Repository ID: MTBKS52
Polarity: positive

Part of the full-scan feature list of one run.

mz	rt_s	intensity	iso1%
110.019	452	2.0e1	-
171.992	452	1.6e1	-
145.934	453	1.4e1	-
100.507	453	1.4e1	-
165.128	454	6.8e1	-
147.117	454	5.5e1	-
613.296	454	5.5e1	-
362.287	455	5.7e1	-
607.455	455	4.3e1	-
367.151	455	3.9e1	-
736.377	455	3.7e1	48
426.168	455	2.9e1	-
308.086	455	2.6e1	-
150.139	455	1.9e1	-
779.306	455	1.7e1	-
489.354	456	6.0e1	34
267.065	456	5.7e1	-
348.273	456	4.5e1	-
389.155	456	4.2e1	-
721.401	456	3.5e1	-
882.466	456	2.6e1	-
125.099	456	2.5e1	-
589.447	456	2.2e1	-
131.086	456	1.4e1	-
481.311	456	6.7e1	35
301.254	456	5.8e1	-
133.101	456	4.3e1	-
699.432	456	3.8e1	39
882.479	456	3.3e1	-
696.394	456	3.1e1	-
386.162	456	3.1e1	-
521.308	456	3.1e1	36
883.481	456	3.0e1	53
313.245	456	2.4e1	-
597.306	456	2.1e1	-
722.390	456	1.7e1	-
725.388	456	1.7e1	-
1098.549	457	4.9e1	54
151.113	457	4.6e1	-
625.459	457	4.6e1	-
135.116	457	4.5e1	-
259.203	457	3.8e1	-
367.159	457	3.8e1	-
686.448	457	3.4e1	-
384.163	457	1.5e1	-
369.196	457	3.9e1	-
596.293	457	3.8e1	-
1044.636	457	2.8e1	89
121.104	457	1.5e1	-
885.233	457	1.3e1	-
376.308	458	5.1e1	-
521.299	458	2.6e1	-
110.018	458	1.5e1	-
323.083	459	1.8e1	-
154.990	459	1.6e1	-
598.310	461	2.9e1	-
105.070	462	1.9e1	-
485.244	462	6.5e1	-
119.086	462	4.3e1	-
135.117	462	3.7e1	-
137.132	462	3.5e1	-
601.330	462	1.8e1	-
110.020	462	1.6e1	-
109.100	462	1.4e1	-
481.235	462	1.4e1	-
749.297	463	3.5e1	-
121.102	463	2.0e1	-
162.137	463	5.1e1	-
452.217	463	2.9e1	-
487.238	463	2.4e1	-
309.098	463	1.6e1	-
215.164	463	1.6e1	-
752.313	463	1.5e1	-
133.101	464	3.6e1	-
268.075	464	2.7e1	-
198.159	464	2.4e1	-
139.988	466	1.9e1	-
141.960	467	5.0e1	-
158.000	467	1.6e1	-
115.964	467	1.5e1	-
143.963	467	1.4e1	-
111.985	468	2.6e1	-
117.959	469	1.4e1	-
115.967	469	1.8e1	-
100.507	469	1.7e1	-
171.994	469	1.5e1	-
351.219	470	1.5e1	-
111.521	470	1.5e1	-
128.952	471	5.8e1	-
241.885	471	1.5e1	-
154.988	472	1.3e1	-
505.277	475	4.2e1	-
169.977	475	2.1e1	-
602.351	476	4.2e1	-
679.268	476	3.7e1	-
513.279	476	6.8e1	-
186.957	476	3.0e1	-
620.227	476	1.9e1	-
1222.543	476	1.8e1	-
115.967	476	1.6e1	-
617.228	476	1.6e1	-
623.285	476	1.4e1	-
680.256	477	3.6e1	50
273.224	477	2.1e1	-
738.166	477	1.6e1	-
533.309	477	1.3e1	-
258.229	477	2.5e1	-
275.204	477	1.4e1	-
641.250	478	3.4e1	-
312.113	478	1.4e1	-
547.288	479	5.2e1	-
636.219	479	3.6e1	-
485.289	479	3.5e1	-
583.321	479	1.7e1	-
171.993	479	1.4e1	-
529.278	480	2.0e1	-
111.521	480	1.5e1	-
159.965	480	1.3e1	-
186.960	484	4.9e1	-
241.887	484	1.7e1	-
112.962	486	2.0e1	-
171.998	487	1.5e1	-
299.235	488	1.5e1	-
169.977	488	1.6e1	-
143.961	489	1.9e1	-
169.981	489	1.7e1	-
171.991	489	1.5e1	-
141.958	492	4.3e1	-
171.999	492	1.3e1	-
154.994	493	1.8e1	-
156.974	494	1.6e1	-
139.985	495	2.7e1	-
186.958	495	4.6e1	-
158.005	495	1.4e1	-
111.519	496	2.0e1	-
258.885	496	1.4e1	-
156.962	497	1.4e1	-
145.931	497	1.4e1	-
169.974	498	1.7e1	-
159.969	499	1.5e1	-
111.983	502	3.0e1	-
141.961	502	6.0e1	-
169.977	504	1.9e1	-
184.987	504	1.7e1	-
366.150	505	1.3e1	-
353.229	505	2.8e1	-
139.990	505	1.8e1	-
565.302	506	2.0e1	-
636.213	506	1.9e1	-
171.994	506	1.4e1	-
547.294	507	3.3e1	-
299.238	508	2.0e1	-
115.964	510	2.3e1	-
111.983	510	2.3e1	-
154.992	510	2.1e1	-
145.930	511	1.3e1	-
143.961	511	1.3e1	-
182.985	513	1.4e1	-
186.959	514	4.9e1	-
186.958	518	5.4e1	-
387.176	518	1.5e1	-
182.983	519	1.7e1	-
141.955	519	3.6e1	-
409.160	519	1.5e1	-
169.974	521	1.6e1	-
141.961	521	4.6e1	-
113.059	521	1.5e1	-
241.892	523	1.4e1	-
111.520	523	1.6e1	-
143.960	525	1.4e1	-
536.340	525	2.2e1	-
139.992	526	1.9e1	-
158.000	526	1.5e1	-
241.888	526	1.7e1	-
159.970	526	1.6e1	-
154.992	527	2.1e1	-
169.978	528	1.4e1	-
159.964	529	1.5e1	-
182.988	530	1.4e1	-
112.958	531	1.5e1	-
476.282	532	2.1e1	-
139.983	533	2.5e1	-
334.229	534	2.9e1	-
235.168	534	1.5e1	-
275.201	535	6.8e1	-
536.334	536	3.5e1	-
158.003	536	1.5e1	-
184.979	537	1.7e1	-
159.969	537	1.5e1	-
111.984	538	3.0e1	-
100.507	538	2.1e1	-
130.967	539	6.3e1	-
112.016	539	5.4e1	-
186.960	540	4.5e1	-
115.967	540	2.2e1	-
171.993	540	1.4e1	-
141.960	540	4.4e1	-
111.982	542	1.8e1	-
159.966	543	1.5e1	-
111.987	543	2.3e1	-
488.257	547	3.1e1	-
268.132	547	1.9e1	-
405.214	547	5.7e1	-
487.101	547	4.2e1	-
489.235	548	5.7e1	-
369.169	548	5.6e1	-
791.381	548	4.9e1	-
147.066	548	2.8e1	-
490.222	548	2.4e1	-
829.283	548	1.6e1	-
482.105	548	1.5e1	-
129.058	548	1.4e1	-
486.096	548	6.3e1	-
425.135	548	6.1e1	-
826.257	548	4.8e1	-
475.255	548	4.6e1	-
828.258	548	1.6e1	-
366.038	549	3.8e1	-
323.038	549	1.8e1	-
440.086	549	1.8e1	-
321.039	549	1.6e1	-
112.958	549	1.3e1	-
130.968	549	4.3e1	-
288.286	550	2.4e1	-
169.978	550	1.7e1	-
186.956	551	4.6e1	9
182.979	551	1.6e1	-
154.990	551	1.3e1	-
139.992	552	1.8e1	-
258.240	553	3.6e1	-
111.519	555	1.6e1	-
115.964	556	2.3e1	-
184.983	556	1.6e1	-
409.159	557	2.9e1	38
113.018	557	1.4e1	-
112.959	559	2.1e1	-
111.981	561	2.0e1	-
186.960	562	4.9e1	-
169.976	562	1.7e1	-
182.984	562	1.7e1	-
241.887	564	2.1e1	-
141.961	564	5.2e1	-
128.950	565	4.5e1	-
288.287	565	1.6e1	-
143.959	566	1.5e1	-
154.993	568	1.7e1	-
316.285	570	3.7e1	-
186.957	571	4.2e1	-
169.978	571	1.6e1	-
115.968	571	2.0e1	-
111.520	573	2.6e1	-
184.988	573	1.5e1	-
130.968	573	5.0e1	-
113.964	574	6.0e1	10
139.985	574	2.8e1	-
171.996	574	1.5e1	-
143.961	574	1.3e1	-
145.931	576	1.3e1	-
154.989	578	2.1e1	-
111.982	579	2.3e1	-
186.956	580	4.4e1	-
143.963	580	1.5e1	-
141.960	581	4.3e1	-
128.953	581	4.9e1	-
115.966	582	2.7e1	-
241.885	582	2.1e1	-
186.961	583	3.8e1	-
275.206	584	2.6e1	-
112.016	585	6.6e1	-
186.955	586	4.2e1	-
158.004	586	1.5e1	-
113.965	590	6.2e1	-
112.961	590	2.7e1	-
128.952	592	4.8e1	-
113.014	593	1.7e1	-
145.931	593	1.5e1	-
112.964	594	1.4e1	-
333.197	595	2.4e1	-
154.987	595	1.7e1	-
140.997	595	1.4e1	-
139.990	599	2.9e1	-
169.983	599	1.8e1	-
117.961	600	1.6e1	-
130.967	600	4.1e1	-
111.520	600	2.6e1	-
171.997	600	1.4e1	-
387.196	601	2.5e1	-
154.993	602	1.5e1	-
141.963	604	4.8e1	-
158.000	604	1.6e1	-
416.218	605	3.2e1	-
119.088	606	1.7e1	-
437.188	607	5.3e1	-
318.300	608	3.9e1	-
110.018	609	3.3e1	-
182.981	609	1.5e1	-
159.965	611	1.4e1	-
346.296	611	6.5e1	-
128.953	611	3.8e1	-
113.967	612	4.5e1	-
113.017	612	1.3e1	-
253.220	613	1.5e1	-
154.990	614	2.3e1	-
295.228	615	2.2e1	-
184.989	615	1.9e1	-
169.982	615	1.5e1	-
705.832	616	1.6e1	-
115.964	616	2.4e1	-
346.293	617	6.8e1	-
130.970	617	3.5e1	-
369.148	617	1.9e1	-
390.327	618	4.2e1	-
338.237	618	3.8e1	-
405.333	618	1.8e1	-
404.334	618	6.6e1	-
135.116	618	3.3e1	-
191.180	618	3.2e1	-
297.241	618	1.7e1	-
368.141	620	4.8e1	-
673.309	620	2.7e1	-
569.238	620	2.4e1	-
615.293	620	2.1e1	-
661.377	620	2.0e1	-
1044.499	620	1.6e1	-
731.794	620	1.4e1	-
366.143	621	6.4e1	49
677.369	621	6.0e1	-
368.147	621	4.8e1	-
515.317	621	4.7e1	41
704.822	621	4.5e1	-
571.235	621	4.4e1	-
243.211	621	2.8e1	-
568.231	621	1.9e1	-
1370.759	621	1.9e1	-
735.294	621	1.5e1	-
269.178	621	1.4e1	-
358.157	621	2.2e1	-
575.269	621	1.9e1	-
730.787	621	1.5e1	-
715.321	621	1.3e1	-
111.983	622	2.1e1	-
390.319	624	5.1e1	-
112.518	624	1.6e1	-
143.962	625	2.1e1	-
141.959	627	3.8e1	-
111.521	627	2.0e1	-
113.963	627	4.9e1	-
154.992	627	1.8e1	-
112.960	627	1.3e1	-
115.963	628	2.0e1	-
498.243	628	1.5e1	-
139.990	629	3.2e1	-
184.989	629	2.0e1	-
540.300	630	4.9e1	-
452.238	630	3.4e1	-
617.239	630	2.4e1	47
111.518	630	1.8e1	-
493.271	631	1.9e1	-
346.302	631	1.4e1	-
415.206	632	1.6e1	-
368.145	633	2.5e1	-
113.015	633	1.7e1	-
480.306	635	1.7e1	-
677.375	636	3.9e1	-
366.144	636	3.4e1	56
660.372	636	3.0e1	-
569.242	636	2.6e1	-
715.323	636	2.3e1	-
571.242	636	1.9e1	-
426.258	636	1.4e1	-
229.142	636	1.4e1	-
659.357	637	6.6e1	-
368.145	637	6.2e1	33
1376.720	637	4.5e1	-
516.318	637	3.0e1	-
722.426	637	2.9e1	-
286.115	637	2.7e1	-
368.641	637	2.2e1	-
674.311	637	2.0e1	-
285.122	637	1.7e1	-
1407.647	637	1.7e1	-
568.226	637	1.6e1	-
673.298	637	5.2e1	-
595.289	637	4.5e1	41
707.319	637	4.2e1	-
293.215	637	3.9e1	-
1043.507	637	3.5e1	89
262.229	637	3.5e1	-
633.272	637	3.5e1	-
1153.640	637	1.7e1	-
678.369	637	1.7e1	-
732.771	637	1.3e1	-
269.176	638	2.7e1	-
336.263	638	5.2e1	-
468.308	639	5.9e1	-
577.282	640	3.0e1	-
617.257	640	3.0e1	-
139.986	640	2.6e1	-
184.985	640	1.9e1	-
186.956	641	3.1e1	-
